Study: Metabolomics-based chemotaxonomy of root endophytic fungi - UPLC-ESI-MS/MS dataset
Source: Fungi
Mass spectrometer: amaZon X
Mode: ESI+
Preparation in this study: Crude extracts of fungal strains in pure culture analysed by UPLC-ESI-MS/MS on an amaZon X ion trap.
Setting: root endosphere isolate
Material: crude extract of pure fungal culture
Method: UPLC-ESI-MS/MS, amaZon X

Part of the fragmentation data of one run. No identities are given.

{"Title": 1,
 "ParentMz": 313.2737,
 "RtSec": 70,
 "mass_to_charge": [109.081,132.909,133.136,137.100,219.077,237.111,239.159,257.203,258.110,265.932,285.031,293.112,295.137,296.255],
 "i": [42,27,24,30,36,26,57,51,26,51,25,47,100,31]}

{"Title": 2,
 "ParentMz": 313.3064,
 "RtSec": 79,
 "mass_to_charge": [123.114,137.070,188.993,241.036,252.052,254.083,257.182,266.039,277.136,283.924,293.048,294.003,294.945,295.344],
 "i": [61,51,43,40,75,47,100,77,53,43,58,59,39,45]}

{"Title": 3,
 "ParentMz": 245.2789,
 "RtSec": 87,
 "mass_to_charge": [120.067,130.938,161.022,178.022,186.146,187.019,197.102,201.990,203.789,204.773,217.030,217.214,223.053,227.959],
 "i": [100,5,9,7,19,6,17,6,9,7,66,7,6,14]}

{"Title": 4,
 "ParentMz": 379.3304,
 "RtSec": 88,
 "mass_to_charge": [171.029,195.125,199.083,251.105,253.104,265.185,266.053,294.135,295.189,318.071,334.119,359.975,361.289,362.060],
 "i": [45,30,35,44,41,26,25,24,30,29,100,41,42,33]}

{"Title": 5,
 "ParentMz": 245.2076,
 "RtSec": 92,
 "mass_to_charge": [120.077,161.082,163.209,173.110,181.137,185.085,186.130,202.888,215.089,217.074,221.879,226.098,227.241,239.147],
 "i": [100,19,10,14,9,9,26,36,26,54,9,12,13,15]}

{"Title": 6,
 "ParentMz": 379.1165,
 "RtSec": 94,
 "mass_to_charge": [171.101,197.035,251.105,252.132,253.142,279.170,293.135,309.225,334.103,361.075,361.308,362.168,363.092,363.321],
 "i": [27,25,100,43,60,36,36,26,48,42,31,36,30,31]}

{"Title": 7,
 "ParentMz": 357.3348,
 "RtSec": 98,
 "mass_to_charge": [133.048,145.088,153.096,195.050,201.990,207.164,247.184,251.089,265.153,313.124,328.194,338.198,339.150,339.316],
 "i": [84,37,24,38,23,26,51,56,37,45,23,44,100,42]}

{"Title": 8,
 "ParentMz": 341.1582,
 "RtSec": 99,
 "mass_to_charge": [111.109,124.999,149.029,159.039,193.022,279.280,283.183,297.126,309.119,312.231,312.902,322.111,324.055,329.681],
 "i": [77,32,30,39,27,30,100,28,30,36,33,47,64,31]}

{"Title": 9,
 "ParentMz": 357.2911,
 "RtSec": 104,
 "mass_to_charge": [133.040,145.077,145.991,155.116,214.877,247.188,251.120,265.174,269.180,283.257,338.015,339.153,339.417,340.117],
 "i": [89,100,24,22,23,37,46,59,58,25,35,89,84,31]}

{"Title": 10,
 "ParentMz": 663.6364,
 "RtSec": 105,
 "mass_to_charge": [491.084,495.277,496.256,551.247,551.468,552.261,552.970,553.260,602.246,607.354,608.364,609.415,627.124,645.993],
 "i": [4,24,12,61,8,46,5,4,4,100,27,4,3,3]}

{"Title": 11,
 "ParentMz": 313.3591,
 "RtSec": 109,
 "mass_to_charge": [109.064,123.103,133.102,137.115,145.009,195.095,219.196,239.125,257.186,266.049,271.029,294.089,295.145,311.366],
 "i": [100,70,36,42,43,28,23,44,81,23,34,55,33,31]}

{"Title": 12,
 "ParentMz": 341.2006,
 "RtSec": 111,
 "mass_to_charge": [109.029,111.073,137.127,264.084,265.185,267.242,277.703,281.050,285.230,296.008,304.252,322.159,323.382,324.905],
 "i": [30,41,32,28,75,40,30,35,32,52,31,100,34,27]}

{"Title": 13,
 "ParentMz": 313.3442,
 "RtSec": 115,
 "mass_to_charge": [109.137,121.083,133.040,172.171,188.950,237.103,239.174,251.913,255.041,257.181,269.116,276.200,277.261,293.163],
 "i": [100,52,50,38,31,35,58,31,32,50,43,51,33,34]}

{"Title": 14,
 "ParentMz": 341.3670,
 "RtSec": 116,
 "mass_to_charge": [109.115,131.083,217.116,247.197,248.210,250.991,265.068,270.047,272.203,293.024,296.267,298.993,322.105,339.746],
 "i": [67,40,48,100,39,62,46,61,52,49,54,49,98,42]}

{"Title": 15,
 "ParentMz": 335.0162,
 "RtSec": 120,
 "mass_to_charge": [150.999,186.053,212.967,217.080,219.004,224.992,252.880,277.131,288.939,296.917,299.132,315.066,316.174,317.009],
 "i": [24,26,27,24,20,27,21,24,22,21,26,100,26,51]}

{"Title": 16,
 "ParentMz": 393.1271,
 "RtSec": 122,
 "mass_to_charge": [134.068,148.980,180.990,211.979,253.049,267.089,268.157,269.150,279.053,319.131,322.297,335.256,376.247,380.832],
 "i": [31,86,18,17,14,27,100,48,33,14,22,25,79,15]}

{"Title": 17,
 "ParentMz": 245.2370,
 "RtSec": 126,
 "mass_to_charge": [109.147,120.084,121.047,159.100,172.979,182.956,186.066,189.032,199.875,215.932,217.013,222.084,224.964,226.915],
 "i": [14,100,7,8,9,18,16,8,18,9,78,8,9,12]}

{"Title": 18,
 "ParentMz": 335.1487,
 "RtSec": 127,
 "mass_to_charge": [201.043,205.055,242.985,252.018,259.959,265.335,278.929,280.162,300.018,315.236,315.815,316.196,317.211,330.899],
 "i": [26,18,33,26,20,21,21,20,19,100,26,29,55,24]}

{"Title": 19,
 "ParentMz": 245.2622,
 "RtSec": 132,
 "mass_to_charge": [120.040,159.059,172.022,173.014,179.084,185.079,186.228,202.857,215.224,217.081,219.178,225.060,226.014,228.073],
 "i": [85,11,9,11,10,19,39,13,9,100,7,15,10,13]}

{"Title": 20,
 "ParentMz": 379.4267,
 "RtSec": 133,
 "mass_to_charge": [123.122,157.167,160.073,185.019,191.241,253.143,309.237,334.069,339.226,358.668,361.738,361.994,362.310,376.737],
 "i": [19,22,18,15,18,25,15,100,24,19,22,23,16,14]}

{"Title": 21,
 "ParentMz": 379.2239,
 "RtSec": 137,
 "mass_to_charge": [130.988,159.142,169.147,171.096,194.988,252.151,253.027,253.215,281.164,293.204,330.147,334.071,361.101,363.849],
 "i": [47,47,27,55,34,59,31,34,36,32,51,100,32,29]}

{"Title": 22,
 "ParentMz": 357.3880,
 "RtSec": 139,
 "mass_to_charge": [133.070,145.055,189.029,206.957,275.921,328.086,329.981,338.212,338.966,339.266,340.162,340.991,343.050,354.209],
 "i": [63,53,21,31,20,32,21,43,56,100,22,20,24,20]}

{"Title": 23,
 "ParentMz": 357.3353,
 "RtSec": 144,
 "mass_to_charge": [133.059,145.062,163.072,207.031,251.033,265.230,283.238,294.052,311.209,313.216,328.195,337.191,338.260,339.292],
 "i": [100,76,18,31,19,24,20,16,34,38,16,17,22,93]}

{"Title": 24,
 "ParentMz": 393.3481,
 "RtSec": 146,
 "mass_to_charge": [134.047,195.029,211.099,251.103,267.103,268.123,269.148,305.306,322.138,323.171,335.184,375.244,376.143,377.168],
 "i": [19,13,14,22,29,100,30,13,19,19,15,12,21,22]}

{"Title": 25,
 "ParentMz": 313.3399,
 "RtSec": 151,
 "mass_to_charge": [102.959,107.060,109.021,123.084,133.038,145.048,207.033,239.184,251.100,252.035,257.193,296.064,296.369,301.113],
 "i": [53,55,100,70,48,70,73,65,57,67,59,48,43,41]}

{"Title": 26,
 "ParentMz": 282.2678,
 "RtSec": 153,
 "mass_to_charge": [109.129,125.135,133.117,135.124,149.090,163.096,195.063,198.249,245.222,247.242,263.152,264.164,264.967,265.283],
 "i": [26,28,18,31,21,20,19,16,66,98,95,25,25,100]}

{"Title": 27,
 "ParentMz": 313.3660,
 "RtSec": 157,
 "mass_to_charge": [100.897,123.087,133.095,145.085,175.022,181.022,206.992,248.147,269.136,293.323,294.055,295.136,296.253,296.747],
 "i": [36,69,94,59,32,35,30,31,30,36,44,100,38,31]}

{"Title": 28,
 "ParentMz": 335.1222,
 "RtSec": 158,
 "mass_to_charge": [151.095,161.178,173.940,175.051,237.981,256.179,287.935,299.147,311.947,313.108,315.123,316.059,317.109,317.978],
 "i": [32,28,26,32,35,25,27,51,30,26,100,30,67,35]}

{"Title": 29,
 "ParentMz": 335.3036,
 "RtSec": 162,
 "mass_to_charge": [140.990,151.110,175.129,203.209,223.972,278.063,299.154,300.943,308.239,315.286,316.085,317.146,318.026,318.908],
 "i": [30,36,27,29,28,22,64,25,33,44,51,100,42,25]}

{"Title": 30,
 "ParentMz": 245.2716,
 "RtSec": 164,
 "mass_to_charge": [109.051,120.085,131.058,161.143,172.073,173.032,182.866,186.192,189.108,198.082,215.037,217.030,227.084,227.977],
 "i": [6,99,9,10,17,11,9,26,7,8,23,100,13,15]}

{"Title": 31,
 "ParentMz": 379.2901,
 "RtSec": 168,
 "mass_to_charge": [159.027,171.096,183.006,195.130,251.116,252.191,253.172,309.173,334.047,337.240,351.978,359.942,361.144,363.281],
 "i": [47,68,52,52,57,39,100,69,85,45,84,54,78,65]}

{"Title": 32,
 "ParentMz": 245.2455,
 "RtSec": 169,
 "mass_to_charge": [106.991,119.068,120.098,121.152,161.164,181.210,186.208,196.938,200.182,213.053,215.038,217.081,225.903,227.103],
 "i": [9,10,100,10,13,14,32,9,43,12,52,96,7,11]}

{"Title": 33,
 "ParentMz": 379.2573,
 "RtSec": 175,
 "mass_to_charge": [145.172,155.007,157.068,195.079,251.164,252.101,293.182,309.289,332.007,334.139,361.063,362.082,362.271,363.883],
 "i": [68,35,30,100,33,38,29,40,35,27,40,47,27,41]}

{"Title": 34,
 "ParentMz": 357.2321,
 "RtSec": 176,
 "mass_to_charge": [133.050,144.988,189.098,207.067,251.089,265.064,266.099,269.102,295.079,313.086,327.131,337.085,339.085,339.280],
 "i": [87,61,38,51,24,100,27,24,32,29,35,28,37,24]}

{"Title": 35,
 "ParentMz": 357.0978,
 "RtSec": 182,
 "mass_to_charge": [133.023,145.041,151.104,163.068,176.905,189.012,195.058,207.068,251.043,265.055,313.133,337.165,338.045,340.200],
 "i": [100,54,32,22,25,36,25,28,35,30,38,20,21,26]}

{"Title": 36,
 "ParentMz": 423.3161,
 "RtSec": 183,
 "mass_to_charge": [323.022,332.021,361.023,376.038,383.866,387.254,389.944,393.459,401.934,404.044,405.034,405.226,405.710,406.059],
 "i": [44,35,66,35,48,52,39,43,52,76,100,68,31,44]}

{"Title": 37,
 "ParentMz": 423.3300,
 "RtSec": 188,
 "mass_to_charge": [287.022,310.959,333.909,336.092,360.979,362.060,379.039,387.006,395.434,404.137,405.266,406.056,406.907,420.147],
 "i": [30,31,24,38,49,26,24,31,21,67,100,41,29,23]}

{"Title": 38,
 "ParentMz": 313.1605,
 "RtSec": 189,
 "mass_to_charge": [101.131,109.084,117.061,133.057,145.022,151.113,177.002,178.056,188.007,189.063,251.056,293.141,293.985,295.059],
 "i": [7,12,7,16,53,9,100,11,49,10,8,8,10,11]}

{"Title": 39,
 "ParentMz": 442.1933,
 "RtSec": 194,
 "mass_to_charge": [356.166,406.022,406.968,423.955,424.944,425.943],
 "i": [15,11,3,100,23,4]}

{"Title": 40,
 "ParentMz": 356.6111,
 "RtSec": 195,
 "mass_to_charge": [133.072,145.014,281.035,283.023,283.694,284.090,284.716,285.048,293.009,313.167,313.664,313.969,314.272,314.846],
 "i": [35,23,27,35,21,36,19,19,14,18,100,75,21,18]}

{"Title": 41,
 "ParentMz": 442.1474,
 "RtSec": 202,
 "mass_to_charge": [261.999,273.898,290.010,356.127,370.862,394.101,405.911,406.179,406.987,423.260,423.976,424.945,425.855,442.143],
 "i": [7,8,8,39,8,15,18,7,13,9,100,33,14,8]}

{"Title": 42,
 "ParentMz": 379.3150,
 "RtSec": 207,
 "mass_to_charge": [170.941,171.164,194.980,212.035,251.115,253.176,258.178,295.036,334.132,359.103,360.109,361.064,361.951,362.168],
 "i": [23,32,26,18,20,22,17,18,31,28,100,38,19,28]}

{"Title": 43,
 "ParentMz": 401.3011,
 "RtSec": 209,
 "mass_to_charge": [133.069,145.057,177.072,189.009,195.091,207.038,215.070,239.152,251.074,295.116,313.132,339.107,357.168,383.159],
 "i": [100,52,34,37,39,41,23,14,45,29,59,20,49,19]}

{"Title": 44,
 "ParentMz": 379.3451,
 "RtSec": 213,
 "mass_to_charge": [151.147,197.084,199.178,286.709,287.026,296.194,314.933,334.078,335.106,347.178,357.307,357.842,358.828,361.047],
 "i": [43,62,97,60,55,53,47,51,73,73,48,44,45,100]}

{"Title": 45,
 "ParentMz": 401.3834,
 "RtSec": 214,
 "mass_to_charge": [133.055,145.045,163.038,177.051,189.078,195.050,207.044,215.083,239.090,251.109,295.116,313.114,357.134,383.133],
 "i": [100,60,21,49,41,47,26,26,18,57,41,65,48,19]}

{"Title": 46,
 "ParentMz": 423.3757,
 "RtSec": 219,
 "mass_to_charge": [209.960,246.121,315.008,334.033,349.945,360.134,360.986,377.234,379.160,387.146,389.959,404.133,405.165,406.196],
 "i": [34,29,37,28,27,51,43,33,100,64,26,91,88,85]}

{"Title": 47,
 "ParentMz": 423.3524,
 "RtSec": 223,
 "mass_to_charge": [215.084,217.273,229.069,287.115,288.901,375.150,379.149,381.397,387.171,395.017,404.203,405.101,406.146,419.047],
 "i": [14,18,12,24,18,16,100,15,20,19,64,34,18,14]}

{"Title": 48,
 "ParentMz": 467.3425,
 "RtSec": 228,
 "mass_to_charge": [365.085,405.237,421.881,423.152,430.030,432.054,432.817,439.916,448.247,449.186,449.888,450.112,451.127,455.428],
 "i": [16,32,25,100,17,19,19,23,79,56,26,16,17,16]}

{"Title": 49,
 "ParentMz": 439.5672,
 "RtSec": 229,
 "mass_to_charge": [219.012,263.002,289.072,307.018,333.148,340.220,351.053,379.071,379.244,380.105,395.107,396.033,420.078,421.184],
 "i": [19,29,22,68,33,30,77,69,16,46,100,22,15,25]}

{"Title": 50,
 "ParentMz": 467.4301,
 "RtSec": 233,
 "mass_to_charge": [273.081,361.142,379.182,399.240,405.178,405.469,407.242,423.172,427.025,447.204,448.059,448.306,449.059,449.330],
 "i": [15,52,25,16,40,16,21,100,16,19,27,38,25,16]}

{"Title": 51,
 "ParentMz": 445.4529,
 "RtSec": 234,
 "mass_to_charge": [133.052,145.057,177.043,189.070,195.097,207.055,215.088,239.100,251.130,295.097,339.127,357.153,401.193,427.229],
 "i": [100,57,74,66,39,46,43,43,55,59,45,86,58,22]}

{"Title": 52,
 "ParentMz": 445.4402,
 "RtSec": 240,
 "mass_to_charge": [133.043,145.021,177.045,188.964,195.085,207.087,215.093,239.113,251.070,295.102,296.171,339.129,357.126,401.224],
 "i": [100,34,70,25,22,23,37,38,60,41,20,25,84,58]}

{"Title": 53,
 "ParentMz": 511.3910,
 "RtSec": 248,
 "mass_to_charge": [213.095,243.082,379.101,395.178,405.124,421.091,423.131,449.202,467.151,468.200,492.335,493.113,493.392,493.992],
 "i": [4,4,8,4,13,7,10,12,100,19,45,10,10,7]}

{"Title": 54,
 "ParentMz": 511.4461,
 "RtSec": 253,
 "mass_to_charge": [257.053,291.084,345.116,361.241,377.116,405.058,405.214,449.173,466.209,467.149,467.498,468.250,468.399,493.176],
 "i": [24,7,8,19,15,12,5,45,9,100,26,11,9,5]}

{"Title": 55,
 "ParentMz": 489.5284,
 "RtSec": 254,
 "mass_to_charge": [145.042,177.074,188.987,215.111,221.116,239.125,251.118,283.057,295.116,339.137,357.177,383.113,401.193,445.252],
 "i": [34,79,40,52,22,45,27,27,51,24,32,27,100,90]}

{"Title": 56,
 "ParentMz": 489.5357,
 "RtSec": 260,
 "mass_to_charge": [177.044,189.087,195.037,207.083,215.024,239.099,251.095,283.096,295.118,357.151,383.162,401.170,445.175,471.198],
 "i": [85,46,24,30,62,62,39,49,78,29,45,67,100,23]}

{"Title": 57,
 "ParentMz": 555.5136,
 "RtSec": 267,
 "mass_to_charge": [177.053,301.091,303.010,335.147,370.116,405.241,449.334,497.116,511.173,511.999,512.168,513.115,525.366,537.327],
 "i": [23,24,15,15,40,26,14,19,100,28,50,18,17,42]}

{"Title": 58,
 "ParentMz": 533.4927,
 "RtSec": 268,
 "mass_to_charge": [177.062,215.133,221.064,239.124,251.058,265.176,283.092,295.114,339.066,383.018,384.121,427.217,445.201,489.137],
 "i": [100,42,44,61,26,38,37,51,30,33,19,55,64,63]}

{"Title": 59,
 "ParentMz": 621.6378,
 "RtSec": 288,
 "mass_to_charge": [177.008,189.070,221.056,239.091,251.030,283.191,339.116,383.131,427.167,471.151,489.150,533.209,577.199,603.283],
 "i": [31,31,39,39,27,30,41,46,35,29,39,100,50,29]}

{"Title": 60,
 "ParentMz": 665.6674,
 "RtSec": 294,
 "mass_to_charge": [215.049,220.881,239.093,283.182,339.116,383.141,427.167,471.138,515.188,559.233,577.212,621.256,647.178,651.116],
 "i": [35,35,48,57,34,27,26,31,26,25,45,100,34,42]}
